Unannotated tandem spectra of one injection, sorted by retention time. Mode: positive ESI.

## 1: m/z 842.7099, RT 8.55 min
MZ,Abundance
839.984,23
824.691,999
680.662,75
662.641,412
646.645,43
644.631,347
636.651,14
632.629,67
398.398,14
282.278,12
278.282,12
264.267,118
252.266,19
195.034,32
185.075,42
184.072,447

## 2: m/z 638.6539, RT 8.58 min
MZ,Abundance
638.650,999
621.592,19
621.293,19
620.627,38
620.583,51
603.529,346
602.591,19
580.600,31
523.475,23
341.338,14
341.311,24
341.293,28
339.289,186
337.275,73
313.272,7
283.280,13
283.259,9
282.289,9
268.298,8
265.258,19
264.278,12
264.261,8
245.219,8
135.117,9
109.100,13
59.064,190

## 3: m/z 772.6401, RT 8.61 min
MZ,Abundance
770.150,99
755.639,302
754.619,273
754.595,104
737.627,547
631.602,465
607.564,186
592.568,138
574.555,94
552.509,76
499.387,224
498.389,233
471.366,97
434.348,92
434.332,87
397.331,899
395.353,701
392.293,173
390.274,70
383.351,178
381.334,306
378.278,297
367.323,155
359.316,126
341.303,985
339.288,326
264.270,81
184.073,999

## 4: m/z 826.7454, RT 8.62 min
MZ,Abundance
808.695,999
806.102,17
664.657,104
646.645,627
630.652,49
628.636,247
616.635,39
382.403,18
282.279,39
278.284,49
264.268,192
252.268,28

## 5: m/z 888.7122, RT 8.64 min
MZ,Abundance
844.671,128
830.659,999
703.654,553
689.647,33
661.607,17
184.073,122

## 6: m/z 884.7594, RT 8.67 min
MZ,Abundance
884.754,999
870.685,41
867.684,7
866.730,92
849.690,17
844.685,7
826.711,37
825.564,23
808.699,139
705.635,105
704.681,36
703.671,13
687.626,298
686.662,24
664.650,10
646.647,53
628.639,15
504.343,7
451.410,7
449.398,7
423.383,138
339.288,123
321.330,7
313.274,8
264.269,12
195.036,12
184.072,18
59.062,16

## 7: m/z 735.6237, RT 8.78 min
MZ,Abundance
718.542,158
718.504,44
700.525,98
636.625,42
618.625,173
600.665,40
600.619,81
538.539,48
339.289,142
282.280,228
264.266,101
185.077,200
184.073,999
59.064,515

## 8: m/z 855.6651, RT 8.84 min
MZ,Abundance
855.668,999
846.684,10
845.678,40
844.676,858
843.715,9
839.680,20
837.720,11
837.685,12
820.709,12
817.716,11
807.588,105
796.602,9
796.574,16
714.645,130
713.646,9
683.592,57
661.617,15
661.536,36
504.348,13
496.413,14
494.393,12
184.074,195
146.982,11

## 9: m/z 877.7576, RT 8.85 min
MZ,Abundance
877.753,999
862.711,90
860.742,145
859.768,10
842.754,8
842.721,41
819.738,13
819.669,173
818.677,9
790.647,9
698.692,129
697.685,27
696.683,13
692.651,433
691.647,95
690.647,149
680.681,62
604.534,18
603.528,16
578.521,48
577.517,22
573.484,19
547.457,8
504.336,14
253.088,64
195.035,24
184.072,23
59.063,43

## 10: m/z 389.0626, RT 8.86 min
MZ,Abundance
389.067,49
371.057,168
329.008,13
195.037,999
152.992,20
134.978,42
116.969,328

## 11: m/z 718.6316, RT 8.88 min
MZ,Abundance
718.625,999
701.652,9
701.601,691
700.537,27
683.588,384
603.530,86
577.517,263
524.549,21
417.337,367
399.328,30
389.304,28
369.348,33
369.329,12
343.299,134
341.305,461
339.290,244
325.285,11
315.265,22
310.309,10
297.257,10
285.274,9
282.281,335
279.200,12
267.274,9
203.184,11
187.163,9
184.073,102
137.132,9

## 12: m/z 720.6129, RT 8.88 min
MZ,Abundance
720.608,999
718.285,8
703.625,10
703.600,28
703.572,23
685.594,26
647.538,9
615.531,13
605.546,83
601.566,10
601.516,349
587.499,13
579.525,18
547.477,8
449.353,8
435.343,9
425.346,6
423.344,307
421.330,329
419.338,9
407.327,5
407.311,5
343.315,6
341.300,6
279.269,5
265.252,13
263.237,17
184.075,23

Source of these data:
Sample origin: Mus musculus
Study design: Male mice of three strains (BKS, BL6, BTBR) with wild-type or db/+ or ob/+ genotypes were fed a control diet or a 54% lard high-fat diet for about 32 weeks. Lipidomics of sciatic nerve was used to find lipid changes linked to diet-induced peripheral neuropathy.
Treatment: control diet
Material: sciatic nerve
Strain: BTBR
Genotype: wild type
Time: 36 weeks of age
Method: QTOF positive mode
Project: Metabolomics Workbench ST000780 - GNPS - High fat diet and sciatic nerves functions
